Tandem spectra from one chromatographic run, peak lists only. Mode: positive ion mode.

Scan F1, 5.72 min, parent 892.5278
strong (>30%): 892.5273 615.5245
medium (5-30%): 875.5554 833.4433 805.5601 614.5233 613.5190
weak (<5%): 834.6056 834.5652 833.4688 807.5131 804.5677 542.3254

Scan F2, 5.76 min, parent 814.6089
strong (>30%): 814.6004 756.5552
medium (5-30%): 184.0726

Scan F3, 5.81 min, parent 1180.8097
strong (>30%): 1180.8232 802.5435
medium (5-30%): 852.5464 803.5445 780.5511 779.5537 778.5405 726.5671 725.5682 703.5741
weak (<5%): 853.5761 828.5571 804.5536 779.5209 756.5651 727.5839 727.5418 719.4510

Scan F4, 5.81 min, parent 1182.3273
strong (>30%): 1182.3254 778.5414
medium (5-30%): 852.5591 830.5676 829.5563 828.5392 806.5811 805.5703 803.5427 802.5747 802.5423 781.5665 780.5557 779.5408 756.5537 725.5522 184.0717
weak (<5%): 703.5901

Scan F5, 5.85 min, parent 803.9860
strong (>30%): 744.4686 620.4763 184.0729
medium (5-30%): 784.5779 783.5739 782.5712 780.5565 779.5389 778.5398 745.5688 745.4777 743.4589 703.5720 621.4847 619.4692 598.4976 220.1772 219.1739

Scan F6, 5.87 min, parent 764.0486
strong (>30%): 764.0519 725.5558 705.5820 704.5807 703.5754 184.0714
medium (5-30%): 734.0446 726.5635 666.4802 185.0738
weak (<5%): 733.5326

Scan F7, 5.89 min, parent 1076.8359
strong (>30%): 1076.8416 725.5579
medium (5-30%): 806.5708 726.5566 666.4740
weak (<5%): 806.5370

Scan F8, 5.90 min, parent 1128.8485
strong (>30%): 1128.8441 726.5605 725.5520
medium (5-30%): 829.5583 828.5555 666.4828

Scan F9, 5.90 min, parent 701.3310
strong (>30%): 684.4406 184.0724
medium (5-30%): 119.0851

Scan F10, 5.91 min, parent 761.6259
strong (>30%): 703.5786
medium (5-30%): 184.0722

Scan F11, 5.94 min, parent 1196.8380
strong (>30%): 1196.8427 828.5575 806.5670 805.5562 804.5515 782.5788
medium (5-30%): 829.5585 807.5691 783.5721 745.4877 184.0737
weak (<5%): 778.5430 746.4856 645.4808

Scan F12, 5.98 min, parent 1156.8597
strong (>30%): 779.5466 778.5397
medium (5-30%): 805.5682 804.5547 782.5978 766.5331 757.5515 756.5628 751.5660 727.5724 726.5389 725.5518 719.4690
weak (<5%): 806.5910 780.5438 779.5861 728.5259 726.5745

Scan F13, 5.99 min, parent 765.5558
strong (>30%): 765.5558
medium (5-30%): 757.5556 756.5554 707.5437 624.5064 184.0727
weak (<5%): 763.1168 726.5624 725.5532 706.5410 623.5070 622.5053 580.5386 185.0762

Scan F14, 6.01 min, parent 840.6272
strong (>30%): 782.5709
medium (5-30%): 184.0728

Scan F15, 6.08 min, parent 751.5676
strong (>30%): 751.5724
medium (5-30%): 692.4996 568.5101
weak (<5%): 692.5416 570.5179

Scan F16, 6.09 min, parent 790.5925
strong (>30%): 732.5590 369.3507
medium (5-30%): 404.3922 184.0728

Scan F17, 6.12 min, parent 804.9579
strong (>30%): 184.0734
medium (5-30%): 784.5653 783.5883 782.5768 780.5873 745.4829 664.5378 621.4890 611.5394 599.5157 185.0783 125.0015

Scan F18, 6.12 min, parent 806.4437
strong (>30%): 804.0014 184.0717
medium (5-30%): 550.3314 496.3401 185.1672 185.0633 184.8548 124.9988 86.0965
weak (<5%): 623.5062

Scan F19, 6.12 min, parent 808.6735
strong (>30%): 186.0764 185.0748 184.0722
medium (5-30%): 806.0009 124.9993

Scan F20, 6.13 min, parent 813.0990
strong (>30%): 808.5829 630.5164 629.5108 628.5346 627.5327 184.0718
medium (5-30%): 810.9909 806.5834 802.6041 754.5043 753.5206 725.5261 628.5801 624.5048 341.2963 187.0798 186.0786 185.0721

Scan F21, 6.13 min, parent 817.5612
strong (>30%): 806.5721
medium (5-30%): 807.5728 769.4783 645.4881 184.0729

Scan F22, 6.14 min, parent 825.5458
strong (>30%): 825.5444
medium (5-30%): 697.4306 550.3295 478.3315
weak (<5%): 809.5834 808.5714 807.5786 806.5674 785.4391 712.2827 697.9143 661.4325 623.5058 551.3389 478.2558 419.2510 367.1999 184.0727

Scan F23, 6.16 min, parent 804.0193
strong (>30%): 784.5789 783.5734 782.5687 184.0725
medium (5-30%): 745.4813 621.4859
weak (<5%): 185.0767

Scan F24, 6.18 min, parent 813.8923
strong (>30%): 628.5377 627.5361 526.3272 478.3304
medium (5-30%): 807.5713 806.5827 796.5366 783.5863 782.5679 685.9198 685.4341 649.4318 630.5093 623.5085 550.3215 341.3052 185.0755 184.0735

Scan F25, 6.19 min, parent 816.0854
strong (>30%): 807.5699 806.5712 782.5715 758.5690 184.0727
medium (5-30%): 808.5814 783.5813

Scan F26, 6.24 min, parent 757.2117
strong (>30%): 184.0712
medium (5-30%): 664.2868
weak (<5%): 125.0013

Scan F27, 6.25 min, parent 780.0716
strong (>30%): 760.5776 759.5771 758.5619 721.4811 184.0723
medium (5-30%): 597.4862 185.0746

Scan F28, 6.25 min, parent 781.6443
strong (>30%): 758.5690 722.4833 598.4879 184.0724
medium (5-30%): 759.5757 745.4807 721.4783 621.4874 597.4849 576.5044 575.4971 146.9810
weak (<5%): 721.5019

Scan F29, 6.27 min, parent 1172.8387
strong (>30%): 805.5549 804.5558 782.5742 780.5599
medium (5-30%): 828.5455 783.6215 783.5679 781.5709 781.5401 780.5297 759.5740 758.5819 758.5532 745.4642 721.5117 184.0694
weak (<5%): 780.5872

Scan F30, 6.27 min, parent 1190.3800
strong (>30%): 782.5715
medium (5-30%): 1165.3228 806.5715 806.5604 783.5950 758.5663 184.0774

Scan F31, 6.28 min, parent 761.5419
strong (>30%): 186.0770 185.0755 184.0723
medium (5-30%): 759.1511 187.0796

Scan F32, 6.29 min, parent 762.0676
strong (>30%): 186.0770 185.0760 184.0728
medium (5-30%): 187.0798

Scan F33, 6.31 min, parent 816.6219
strong (>30%): 758.5734
medium (5-30%): 816.6241 184.0728

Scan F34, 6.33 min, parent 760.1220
strong (>30%): 184.0725
medium (5-30%): 186.0770 185.0754 124.9992

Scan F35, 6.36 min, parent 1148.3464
strong (>30%): 780.5500 758.5729
medium (5-30%): 781.5480 721.4784 184.0739

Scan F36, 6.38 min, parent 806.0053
strong (>30%): 786.5955 785.5922 784.5884 184.0727
medium (5-30%): 747.4909 623.5015
weak (<5%): 601.5210

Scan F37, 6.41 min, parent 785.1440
strong (>30%): 184.0721
medium (5-30%): 185.0752 124.9991

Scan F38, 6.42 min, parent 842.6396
strong (>30%): 842.6278 784.5875
medium (5-30%): 184.0723
weak (<5%): 783.4921

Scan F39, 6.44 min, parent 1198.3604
strong (>30%): 1198.3571 806.5622
medium (5-30%): 807.5671 784.5881
weak (<5%): 747.4896

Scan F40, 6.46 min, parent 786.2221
strong (>30%): 184.0726
medium (5-30%): 186.0768 185.0756
weak (<5%): 124.9994

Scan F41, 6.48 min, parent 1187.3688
strong (>30%): 1187.3676 806.5671 784.5811
medium (5-30%): 807.5668 785.6083 772.5862 747.4962 184.0732
weak (<5%): 808.5922

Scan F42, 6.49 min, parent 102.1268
strong (>30%): 102.1277 60.0465
medium (5-30%): 60.0833
weak (<5%): 84.0807

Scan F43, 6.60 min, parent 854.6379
strong (>30%): 796.5857
medium (5-30%): 184.0725

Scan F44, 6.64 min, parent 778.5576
strong (>30%): 637.5190 579.5367
medium (5-30%): 773.5903 772.5831 761.5923 760.5950 184.0726

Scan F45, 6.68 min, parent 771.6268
strong (>30%): 760.5864
medium (5-30%): 761.5883 723.4948 599.5011 184.0724

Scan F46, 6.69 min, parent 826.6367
strong (>30%): 768.5920 766.6001
medium (5-30%): 808.6641 627.5181 184.0735

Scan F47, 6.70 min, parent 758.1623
strong (>30%): 184.0727

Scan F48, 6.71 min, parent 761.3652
strong (>30%): 185.0748 184.0725
medium (5-30%): 759.1648 184.9617 124.9994
weak (<5%): 86.0969

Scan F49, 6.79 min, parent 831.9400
strong (>30%): 811.6052 810.5994 773.5104 649.5171 184.0724
medium (5-30%): 812.6121 786.5958
weak (<5%): 185.0739

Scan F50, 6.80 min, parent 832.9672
strong (>30%): 773.5094 649.5165
medium (5-30%): 812.6076 811.6098 810.6038 808.5870 774.5134 650.5258 627.5363 184.0733
weak (<5%): 813.6202 146.9810

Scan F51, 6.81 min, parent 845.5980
strong (>30%): 787.6068
medium (5-30%): 834.6026 786.6060 184.0730

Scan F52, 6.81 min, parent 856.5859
strong (>30%): 856.5896
medium (5-30%): 797.5066 673.5147
weak (<5%): 811.6022 651.5356 184.0725

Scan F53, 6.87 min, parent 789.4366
strong (>30%): 186.0774 185.0761 184.0731
medium (5-30%): 787.0934
weak (<5%): 187.0799

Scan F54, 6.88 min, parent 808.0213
strong (>30%): 788.6074 787.6042 786.6013 184.0728
medium (5-30%): 749.5109 625.5169

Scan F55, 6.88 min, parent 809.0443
strong (>30%): 788.6108 787.6038 786.6030 750.5165 749.5096 625.5184 184.0723
medium (5-30%): 790.6329 789.6141 626.5263 604.5330 603.5304 146.9814

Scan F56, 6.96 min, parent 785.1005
strong (>30%): 184.0727
medium (5-30%): 783.5703 782.5745 761.5861 760.5803 185.0766
weak (<5%): 783.5219 765.6253 760.6126 625.5071

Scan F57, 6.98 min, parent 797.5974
strong (>30%): 786.6023 608.5715 184.0725
medium (5-30%): 749.5128 738.5147 628.5406 625.5190 614.5231
weak (<5%): 185.0762

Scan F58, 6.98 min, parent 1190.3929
strong (>30%): 1190.3752 808.5836 786.6030
medium (5-30%): 809.5886 787.6053 184.0713
weak (<5%): 774.5988 749.5055

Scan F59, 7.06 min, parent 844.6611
strong (>30%): 786.6025
medium (5-30%): 184.0724

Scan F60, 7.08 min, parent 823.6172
strong (>30%): 812.6196 184.0727
medium (5-30%): 813.6235 775.5283 764.5327 682.5866 651.5345 185.0765

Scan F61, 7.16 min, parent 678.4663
strong (>30%): 661.4395 537.5229
medium (5-30%): 678.4572 618.1831 605.3759 580.5491
weak (<5%): 549.3213

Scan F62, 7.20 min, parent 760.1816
strong (>30%): 184.0726
medium (5-30%): 185.0763

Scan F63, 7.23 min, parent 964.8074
strong (>30%): 964.7957 574.5161
medium (5-30%): 413.2669

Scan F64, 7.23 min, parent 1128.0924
strong (>30%): 576.5231 575.5197 574.5193

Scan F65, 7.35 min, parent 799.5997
strong (>30%): 788.6180 184.0727
medium (5-30%): 789.6281 765.5212 764.5135 751.5353 751.5108 627.5307 185.0764
weak (<5%): 784.5920 781.6485 762.6094

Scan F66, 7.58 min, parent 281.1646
strong (>30%): 151.0271 150.0252 149.0220
medium (5-30%): 281.1630 207.0898 206.0860

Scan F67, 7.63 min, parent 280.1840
strong (>30%): 150.0262 149.0229
medium (5-30%): 206.0898 205.0865 121.0284

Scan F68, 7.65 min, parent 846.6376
strong (>30%): 846.6422 788.6730
medium (5-30%): 787.6718 184.0727
weak (<5%): 787.5637

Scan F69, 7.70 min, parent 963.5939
strong (>30%): 685.4403
medium (5-30%): 946.7230 813.6561 685.4805 604.5943 301.1431

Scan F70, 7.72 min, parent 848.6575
strong (>30%): 848.6633 790.6347
medium (5-30%): 184.0725

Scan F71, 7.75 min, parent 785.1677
strong (>30%): 644.5907 642.6063 184.0714
medium (5-30%): 760.6008 760.5813 643.6271 643.6005 643.5723 641.5834 191.1385
weak (<5%): 186.0815

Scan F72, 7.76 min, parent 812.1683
strong (>30%): 812.1696 810.6649 809.6716 809.6409 788.6700 787.6762 753.5375 752.5909 628.6034 184.0728
medium (5-30%): 753.6053 753.5748 751.5844 750.5729 629.5458 628.5803 607.5668 185.0776

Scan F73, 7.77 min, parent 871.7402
strong (>30%): 813.6889
medium (5-30%): 871.7397 184.0723

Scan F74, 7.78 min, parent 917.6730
strong (>30%): 917.6661 835.6652
medium (5-30%): 816.6530 776.5951
weak (<5%): 652.6044

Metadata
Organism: Mus musculus
Strain: C57BL/6
Treatment: high-fat diet plus streptozotocin
Time: 24 weeks of age
Material: plasma
Project: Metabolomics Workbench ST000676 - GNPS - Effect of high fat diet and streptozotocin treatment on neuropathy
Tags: Metabolomics Workbench, ST000676, MS analysis
